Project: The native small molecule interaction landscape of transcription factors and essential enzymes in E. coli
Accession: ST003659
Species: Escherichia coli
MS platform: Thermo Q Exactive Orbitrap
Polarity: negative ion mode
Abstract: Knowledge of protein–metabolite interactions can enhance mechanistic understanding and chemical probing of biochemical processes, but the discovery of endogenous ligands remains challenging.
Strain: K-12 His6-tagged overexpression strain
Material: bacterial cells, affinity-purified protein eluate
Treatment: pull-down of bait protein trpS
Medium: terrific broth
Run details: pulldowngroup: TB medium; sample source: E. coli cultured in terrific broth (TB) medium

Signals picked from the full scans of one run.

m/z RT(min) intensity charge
267.091 7.76 2.0e6 -
251.059 7.76 5.5e5 -
413.196 7.76 5.0e5 1
268.090 7.76 2.5e5 -
269.087 7.76 2.0e5 -
417.249 7.78 1.6e5 1
283.264 7.82 7.4e7 1
473.282 7.82 4.6e5 -
423.384 7.82 2.7e5 -
381.231 7.84 2.3e6 1
321.210 7.88 9.9e5 -
239.059 7.88 5.1e5 -
117.018 7.88 1.4e5 -
425.257 7.90 1.2e6 1
313.078 7.90 7.9e5 -
231.087 7.90 3.4e5 -
297.047 7.90 1.5e5 -
314.077 7.90 1.4e5 -
469.283 7.92 7.4e5 1
564.344 7.96 3.6e5 -
163.112 7.96 1.4e5 -
297.279 8.02 1.8e5 -
365.236 8.04 4.3e5 -
409.262 8.12 3.2e5 -
329.305 8.18 2.3e5 -
235.170 8.18 1.6e5 -
311.295 8.22 1.3e6 1
295.122 8.22 3.2e5 -
375.275 8.24 4.1e5 -
465.430 8.24 2.9e5 1
207.138 8.24 1.6e5 -
389.218 8.26 1.9e5 -
364.270 8.30 3.6e5 1
341.109 8.30 1.7e5 -
385.259 8.32 2.3e5 1
166.039 8.32 1.9e5 -
327.236 8.32 1.3e5 -
193.071 8.34 2.5e6 -
267.091 8.34 2.2e6 -
165.040 8.34 1.9e6 -
251.059 8.34 6.0e5 -
149.008 8.34 5.0e5 -
194.071 8.34 2.6e5 -
268.090 8.34 2.5e5 -
269.087 8.34 2.1e5 -
329.288 8.40 1.3e7 1
205.159 8.40 8.3e6 1
941.575 8.40 1.2e6 1
985.601 8.40 1.1e6 1
1029.627 8.40 9.2e5 1
1073.654 8.40 7.6e5 1
1117.680 8.40 4.9e5 1
1161.706 8.40 3.2e5 1
1205.732 8.40 2.2e5 -
721.444 8.40 1.5e5 -
327.308 8.42 1.3e7 1
897.549 8.42 1.2e6 1
853.523 8.42 1.0e6 1
809.497 8.42 7.3e5 1
297.047 8.42 5.3e5 -
765.470 8.42 3.9e5 -
357.283 8.42 3.3e5 1
336.327 8.43 3.8e5 -
301.165 8.43 1.5e5 -
327.272 8.45 3.3e5 1
911.565 8.45 1.9e5 -
401.327 8.45 1.5e5 -
867.539 8.45 1.4e5 -
345.283 8.51 3.0e5 1
330.255 8.51 1.5e5 -
387.275 8.53 1.8e6 1
219.175 8.55 8.9e5 1
333.263 8.55 1.5e5 -
391.234 8.57 4.3e5 -
343.267 8.57 2.4e5 -
407.265 8.59 1.5e6 1
168.998 8.59 1.2e6 -
332.271 8.59 9.3e5 -
152.967 8.59 2.4e5 -
449.221 8.59 2.3e5 1
108.995 8.59 1.6e5 -
463.238 8.59 1.4e5 -
389.272 8.61 2.5e5 -
150.988 8.65 8.7e5 -
339.326 8.65 5.4e5 -
432.296 8.65 2.8e5 -
419.265 8.65 2.6e5 -
331.267 8.67 4.7e6 -
407.283 8.67 1.9e6 -
403.270 8.67 7.8e5 1
329.251 8.67 6.3e5 -
154.946 8.67 5.0e5 -
404.309 8.67 4.5e5 -
169.031 8.67 4.2e5 -
466.254 8.67 2.6e5 -
467.286 8.67 1.8e5 -
203.092 8.67 1.4e5 -
167.019 8.71 8.3e5 -
507.478 8.71 3.4e5 -
481.283 8.71 2.8e5 -
447.242 8.73 1.9e5 -
321.192 8.74 2.8e5 -
437.240 8.74 1.9e5 -
193.071 8.74 1.7e5 -
155.001 8.74 1.4e5 -
461.294 8.76 4.9e5 -
465.270 8.76 2.7e5 -
367.197 8.76 2.6e5 -
175.060 8.76 1.7e5 -
405.286 8.78 3.1e7 1
479.304 8.78 2.5e6 1
403.306 8.78 1.8e6 -
465.252 8.78 8.7e5 -
477.325 8.78 6.0e5 1
483.263 8.78 5.9e5 1
408.285 8.78 4.7e5 -
443.242 8.78 3.0e5 -
433.316 8.78 2.7e5 -
419.301 8.78 2.7e5 -
385.295 8.78 2.1e5 -
467.231 8.78 1.9e5 -
409.245 8.78 1.7e5 -
715.591 8.78 1.4e5 -
169.998 8.78 1.4e5 -
401.291 8.78 1.3e5 -
357.319 8.78 1.3e5 -
390.257 8.80 1.3e5 -
697.291 8.86 1.4e6 1
681.296 8.86 9.2e5 1
375.257 8.90 6.9e5 -
391.288 8.90 4.9e5 -
449.294 8.90 3.2e5 -
462.295 8.90 1.9e5 -
717.569 8.90 1.8e5 -
433.245 8.90 1.7e5 -
641.572 8.96 1.5e5 -
793.568 8.98 3.5e5 1
523.239 8.98 1.6e5 -
291.144 9.03 1.6e5 -
183.102 9.03 1.5e5 -
216.095 9.03 1.5e5 -
140.985 9.05 8.7e5 -
376.260 9.05 1.5e5 -
747.518 9.07 4.1e5 -
453.270 9.09 9.2e5 -
250.144 9.11 4.1e5 -
436.263 9.11 2.2e5 -
281.248 9.11 1.7e5 -
575.248 9.11 1.7e5 -
470.260 9.11 1.4e5 -
526.270 9.11 1.3e5 -
378.276 9.17 1.5e6 -
454.272 9.17 3.3e5 -
503.226 9.17 1.4e5 -
297.047 9.19 1.3e5 -
511.257 9.25 8.3e5 -
641.090 9.27 5.7e5 -
445.241 9.27 1.4e5 -
501.229 9.32 3.3e5 1
512.260 9.32 3.2e5 -
265.031 9.32 2.1e5 -
265.259 9.32 1.8e5 -
439.246 9.32 1.3e5 -
227.165 9.32 1.3e5 -
140.985 9.34 7.8e5 -
435.260 9.34 7.5e5 -
413.181 9.36 1.3e5 -
401.181 9.40 1.3e5 -
825.107 9.48 6.2e5 -
451.549 9.48 1.8e5 -
297.047 9.48 1.3e5 -
387.166 9.50 1.3e5 -
248.080 9.61 1.3e5 -
154.050 9.63 1.4e5 -
451.030 9.63 1.4e5 -
267.124 9.65 1.5e5 -
311.150 9.67 1.6e5 -
207.138 9.67 1.4e5 -
665.297 9.67 1.4e5 -
541.322 9.67 1.3e5 -
511.276 9.67 1.3e5 -
367.357 9.71 2.2e5 -
659.294 9.79 1.3e5 -
747.437 9.81 1.4e5 -
248.080 9.90 1.4e5 -
